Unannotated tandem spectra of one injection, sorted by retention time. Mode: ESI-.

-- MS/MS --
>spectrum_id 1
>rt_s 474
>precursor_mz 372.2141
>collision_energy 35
51.9961: 35, 61.9879: 39, 62.0846: 30,
101.9404: 67, 145.9303: 100, 146.9607: 56,
149.9996: 44, 150.0144: 36, 174.9558: 63

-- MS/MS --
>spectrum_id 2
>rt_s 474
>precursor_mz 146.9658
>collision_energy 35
61.9881: 100

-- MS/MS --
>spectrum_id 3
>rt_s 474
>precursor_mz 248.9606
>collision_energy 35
88.0727: 4, 92.9196: 12, 95.9059: 4,
112.9853: 100, 130.8441: 4, 136.9094: 7

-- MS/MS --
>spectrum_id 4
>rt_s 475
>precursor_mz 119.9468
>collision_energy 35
52.7874: 5, 61.9881: 100, 63.7587: 6,
94.1280: 5

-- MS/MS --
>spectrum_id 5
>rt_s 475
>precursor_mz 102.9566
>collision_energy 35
50.7667: 84, 59.9733: 81, 72.2186: 97,
82.5150: 88, 83.7996: 92, 92.7014: 100

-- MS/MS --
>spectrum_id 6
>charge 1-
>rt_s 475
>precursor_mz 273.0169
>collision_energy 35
61.9880: 100, 90.0542: 35, 92.9955: 39,
94.9102: 41, 128.9953: 59, 142.9920: 49,
149.0018: 74, 158.9503: 45, 169.0076: 93,
212.8960: 40

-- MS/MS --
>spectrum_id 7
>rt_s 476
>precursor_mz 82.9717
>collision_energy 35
51.3531: 85, 60.7503: 87, 61.3934: 91,
70.7187: 100

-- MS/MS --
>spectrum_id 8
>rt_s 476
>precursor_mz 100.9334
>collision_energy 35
66.3497: 96, 74.2142: 100, 78.3057: 84,
79.2422: 87

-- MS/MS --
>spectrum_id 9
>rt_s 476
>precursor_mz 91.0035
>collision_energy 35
62.9969: 81, 65.4578: 78, 66.2193: 86,
68.5544: 84, 76.1758: 100

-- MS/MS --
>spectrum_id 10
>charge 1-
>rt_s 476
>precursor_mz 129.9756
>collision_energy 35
61.9881: 100, 62.5843: 1, 68.7891: 1,
68.9252: 1, 70.6694: 1, 116.2210: 1

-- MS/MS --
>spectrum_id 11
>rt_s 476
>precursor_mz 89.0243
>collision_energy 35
56.1822: 12, 56.8161: 10, 70.0517: 11,
73.2597: 11, 76.4155: 11, 89.0242: 100

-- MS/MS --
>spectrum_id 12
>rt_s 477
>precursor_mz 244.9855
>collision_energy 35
50.4304: 4, 55.5309: 5, 56.5016: 5,
61.9880: 10, 64.2509: 5, 68.9953: 12,
70.2333: 5, 75.4991: 4, 81.5693: 5,
87.6429: 5, 97.6774: 5, 98.5304: 5,
102.6464: 5, 180.9892: 100, 185.6919: 5

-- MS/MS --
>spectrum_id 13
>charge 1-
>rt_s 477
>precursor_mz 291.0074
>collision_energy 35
61.9879: 15, 63.9602: 7, 67.9366: 6,
94.8585: 8, 96.9868: 7, 116.9954: 49,
128.9485: 7, 153.9273: 7, 166.9923: 81,
186.9987: 100, 207.0046: 50, 217.1138: 9,
227.0114: 8

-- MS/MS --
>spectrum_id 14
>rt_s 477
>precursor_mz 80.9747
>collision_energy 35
50.1919: 69, 51.5802: 72, 53.9040: 100,
69.2270: 87, 70.2735: 72, 78.1461: 72,
78.6699: 73

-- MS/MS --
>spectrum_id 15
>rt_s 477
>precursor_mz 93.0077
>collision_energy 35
50.0611: 77, 51.3283: 100, 53.8157: 81,
64.1886: 94

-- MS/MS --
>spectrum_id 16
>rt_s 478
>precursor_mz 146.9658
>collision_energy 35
61.9881: 100

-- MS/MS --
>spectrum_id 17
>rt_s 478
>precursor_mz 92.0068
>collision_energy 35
55.8411: 82, 60.8343: 100, 72.9188: 95,
73.1541: 82, 78.1190: 77, 80.8777: 83

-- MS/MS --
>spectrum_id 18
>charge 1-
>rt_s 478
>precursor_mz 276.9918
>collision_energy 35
55.0252: 3, 58.0308: 3, 61.9880: 7,
162.9987: 3, 192.9892: 100, 212.9954: 6,
213.9559: 4, 245.1408: 3, 251.9572: 3

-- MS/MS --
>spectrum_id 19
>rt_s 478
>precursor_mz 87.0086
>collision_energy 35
56.3205: 86, 58.3036: 100, 63.9795: 99,
68.5805: 92, 77.7660: 88, 81.5684: 85

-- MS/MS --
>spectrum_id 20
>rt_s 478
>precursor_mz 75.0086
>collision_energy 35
63.8413: 16, 64.2882: 18, 75.0085: 100

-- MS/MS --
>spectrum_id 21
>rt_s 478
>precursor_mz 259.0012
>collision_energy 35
58.9585: 20, 61.9879: 17, 63.0873: 6,
102.9485: 100, 146.9384: 55, 154.9922: 61,
174.9985: 37

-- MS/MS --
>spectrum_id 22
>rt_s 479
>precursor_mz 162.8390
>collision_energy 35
61.9880: 36, 92.9956: 28, 94.9246: 26,
104.1358: 28, 118.9918: 67, 128.9947: 26,
156.9577: 27, 162.8387: 100

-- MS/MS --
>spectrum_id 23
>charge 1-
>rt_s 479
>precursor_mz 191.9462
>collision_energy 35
54.9446: 10, 61.9882: 100, 145.8614: 9,
189.9562: 11

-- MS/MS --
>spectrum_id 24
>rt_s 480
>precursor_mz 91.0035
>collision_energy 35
60.0206: 100, 77.1109: 90

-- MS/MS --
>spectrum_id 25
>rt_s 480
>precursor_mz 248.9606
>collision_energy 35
59.9837: 3, 66.0694: 4, 92.9195: 12,
101.1309: 4, 112.9853: 100, 117.9691: 5,
120.1085: 4, 129.9205: 4, 130.8597: 5,
136.9095: 11, 147.8375: 4

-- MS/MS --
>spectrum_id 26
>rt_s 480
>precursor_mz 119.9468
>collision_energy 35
61.9881: 100, 70.2369: 6, 77.1625: 5,
100.3844: 5, 105.9869: 6, 109.3100: 5

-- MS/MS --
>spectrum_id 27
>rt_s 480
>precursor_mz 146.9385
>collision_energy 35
61.9881: 100

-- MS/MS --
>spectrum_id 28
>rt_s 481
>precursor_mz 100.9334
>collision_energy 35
55.0142: 76, 82.9741: 82, 97.0475: 100,
97.9979: 84

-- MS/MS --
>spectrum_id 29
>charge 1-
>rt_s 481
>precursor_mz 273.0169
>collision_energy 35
55.9684: 27, 61.9880: 67, 75.9811: 31,
92.9953: 48, 102.1082: 29, 128.9953: 34,
133.8650: 27, 142.9920: 44, 149.0014: 56,
149.9975: 41, 161.1796: 26, 162.9931: 30,
169.0080: 100, 263.7657: 30

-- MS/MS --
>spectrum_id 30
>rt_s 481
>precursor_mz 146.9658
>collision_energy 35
61.9881: 100

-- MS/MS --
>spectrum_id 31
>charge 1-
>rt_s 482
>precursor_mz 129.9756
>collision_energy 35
50.8270: 1, 54.8363: 1, 61.9881: 100,
65.8544: 1, 69.3779: 1, 80.5970: 1,
127.3074: 1

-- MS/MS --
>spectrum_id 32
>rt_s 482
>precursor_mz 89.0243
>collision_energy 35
52.5551: 13, 56.8588: 13, 59.0134: 17,
68.4435: 12, 83.1500: 12, 89.0242: 100

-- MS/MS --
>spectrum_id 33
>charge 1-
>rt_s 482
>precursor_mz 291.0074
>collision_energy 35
51.9594: 6, 61.9880: 10, 92.9953: 8,
116.9954: 38, 130.0704: 6, 134.8286: 5,
149.9363: 5, 166.9923: 56, 186.9985: 100,
207.0044: 26, 210.9816: 6, 227.0116: 8

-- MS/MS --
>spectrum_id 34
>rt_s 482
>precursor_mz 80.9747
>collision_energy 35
56.4076: 100, 70.2447: 93, 74.2870: 81

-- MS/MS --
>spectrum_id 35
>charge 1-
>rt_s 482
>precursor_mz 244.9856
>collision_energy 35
52.9870: 6, 61.9880: 7, 68.9954: 17,
94.0238: 7, 144.1411: 6, 176.2200: 6,
180.9892: 100, 204.9889: 13

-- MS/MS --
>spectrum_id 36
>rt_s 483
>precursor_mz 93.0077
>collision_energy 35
50.0795: 96, 68.5971: 97, 86.3353: 100

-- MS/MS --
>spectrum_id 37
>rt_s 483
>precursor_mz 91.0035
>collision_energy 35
55.6384: 87, 66.2411: 100, 67.6887: 89,
75.9751: 98, 86.6548: 88

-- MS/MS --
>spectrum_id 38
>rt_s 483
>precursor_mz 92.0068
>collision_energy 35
54.4442: 94, 59.7788: 100, 60.8178: 92,
86.9769: 98

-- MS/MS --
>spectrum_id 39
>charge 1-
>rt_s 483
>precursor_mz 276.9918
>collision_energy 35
55.9782: 2, 61.9879: 4, 78.9622: 2,
85.0067: 2, 104.8796: 2, 162.9988: 3,
192.9892: 100, 208.1369: 2, 212.9959: 4

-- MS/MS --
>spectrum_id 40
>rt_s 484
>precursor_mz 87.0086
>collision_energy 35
50.2063: 94, 55.1971: 100, 63.0318: 92,
68.2336: 90, 69.8559: 92

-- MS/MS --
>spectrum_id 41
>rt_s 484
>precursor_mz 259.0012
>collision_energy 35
56.9045: 6, 58.9585: 22, 61.9879: 15,
102.9485: 100, 146.9384: 60, 154.9922: 66,
174.9984: 30, 191.9458: 13, 223.8800: 7

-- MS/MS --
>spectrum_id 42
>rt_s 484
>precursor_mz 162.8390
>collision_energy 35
61.9879: 51, 74.0175: 29, 102.0816: 25,
118.9921: 62, 122.0742: 26, 124.0850: 25,
138.1775: 24, 162.8384: 100

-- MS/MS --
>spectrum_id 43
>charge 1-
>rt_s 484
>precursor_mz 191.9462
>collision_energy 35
55.9502: 9, 61.9881: 100, 102.9483: 14,
131.0371: 10, 161.9775: 10, 181.2153: 12

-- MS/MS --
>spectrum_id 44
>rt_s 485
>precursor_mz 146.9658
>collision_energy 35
61.9881: 100

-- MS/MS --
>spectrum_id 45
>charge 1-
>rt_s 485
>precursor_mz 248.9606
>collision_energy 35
92.9196: 11, 108.9474: 4, 112.9853: 100,
136.9093: 7, 139.0660: 4, 245.2110: 4

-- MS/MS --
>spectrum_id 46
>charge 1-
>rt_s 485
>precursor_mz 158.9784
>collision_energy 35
68.9954: 20, 102.9884: 100, 130.9833: 62,
132.0683: 8

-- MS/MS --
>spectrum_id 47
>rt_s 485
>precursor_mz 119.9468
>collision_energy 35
57.9283: 5, 58.0604: 5, 61.9881: 100,
114.0489: 5

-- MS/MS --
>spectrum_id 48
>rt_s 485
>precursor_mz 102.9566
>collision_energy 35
50.2256: 93, 58.8512: 99, 67.4110: 97,
73.0829: 96, 80.4946: 89, 81.5115: 93,
83.0004: 95, 89.9351: 100

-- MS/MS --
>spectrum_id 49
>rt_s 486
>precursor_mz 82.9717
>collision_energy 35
58.1283: 95, 59.9927: 77, 62.0073: 72,
62.2329: 87, 63.0335: 89, 63.5750: 89,
66.4004: 75, 75.4328: 100, 77.5309: 99

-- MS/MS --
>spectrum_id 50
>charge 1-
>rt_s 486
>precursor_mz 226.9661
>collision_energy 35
86.9933: 14, 92.9955: 93, 94.0564: 12,
102.9882: 39, 130.9832: 100, 138.8960: 13,
142.9923: 68, 158.9781: 32, 162.9984: 43,
191.1488: 13

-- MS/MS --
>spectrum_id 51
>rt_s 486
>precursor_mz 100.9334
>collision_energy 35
51.0993: 88, 53.1378: 100, 57.6231: 94,
60.9819: 96, 66.3035: 92

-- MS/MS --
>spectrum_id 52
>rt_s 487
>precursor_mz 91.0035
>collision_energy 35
50.1477: 91, 50.4821: 84, 51.2318: 98,
53.0590: 100, 58.1308: 86, 62.9345: 92,
69.4035: 96, 83.5563: 95, 88.1551: 88

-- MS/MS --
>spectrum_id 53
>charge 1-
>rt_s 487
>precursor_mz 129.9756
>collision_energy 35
61.9881: 100, 65.9672: 1, 69.9681: 1,
96.8616: 1

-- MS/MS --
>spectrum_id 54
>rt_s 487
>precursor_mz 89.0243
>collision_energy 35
63.5740: 12, 77.0707: 14, 78.8245: 15,
85.5749: 15, 89.0241: 100

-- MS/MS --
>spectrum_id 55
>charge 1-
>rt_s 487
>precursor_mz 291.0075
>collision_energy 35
50.0443: 6, 58.0131: 4, 61.9880: 12,
72.9683: 5, 92.9954: 7, 95.1256: 5,
105.8771: 5, 116.9954: 40, 125.1574: 4,
159.8327: 4, 166.9923: 68, 186.9986: 100,
207.0047: 29, 209.2077: 6, 227.0110: 7

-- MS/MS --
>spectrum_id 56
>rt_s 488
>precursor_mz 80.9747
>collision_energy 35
52.2818: 74, 52.2835: 91, 54.3255: 85,
56.1676: 79, 57.5032: 97, 61.7000: 77,
62.6476: 98, 69.3643: 100, 71.4521: 88,
77.3401: 77

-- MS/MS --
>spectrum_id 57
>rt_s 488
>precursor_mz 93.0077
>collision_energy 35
55.3779: 100, 61.4423: 80, 66.5385: 87,
67.9152: 82, 70.2472: 78, 77.3064: 75

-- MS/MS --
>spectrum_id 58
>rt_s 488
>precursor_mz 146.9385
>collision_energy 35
61.9881: 100

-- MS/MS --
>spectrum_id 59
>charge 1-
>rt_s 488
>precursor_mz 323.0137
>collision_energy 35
61.9881: 54, 102.9565: 11, 119.9466: 37,
128.9957: 11, 149.9746: 10, 149.9820: 13,
149.9890: 16, 150.0034: 12, 178.9922: 100,
198.9984: 82, 219.0048: 42

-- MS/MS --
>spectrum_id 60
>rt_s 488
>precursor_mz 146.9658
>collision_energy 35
61.9881: 100

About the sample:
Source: Vibrio cholerae
MS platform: Thermo Fusion Orbitrap
Study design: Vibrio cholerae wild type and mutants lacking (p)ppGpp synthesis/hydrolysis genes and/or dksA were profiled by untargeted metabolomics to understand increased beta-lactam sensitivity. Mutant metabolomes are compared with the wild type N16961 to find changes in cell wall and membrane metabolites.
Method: rp neg
Genotype: wild type
Strain: N16961 background
Material: bacterial cells
Data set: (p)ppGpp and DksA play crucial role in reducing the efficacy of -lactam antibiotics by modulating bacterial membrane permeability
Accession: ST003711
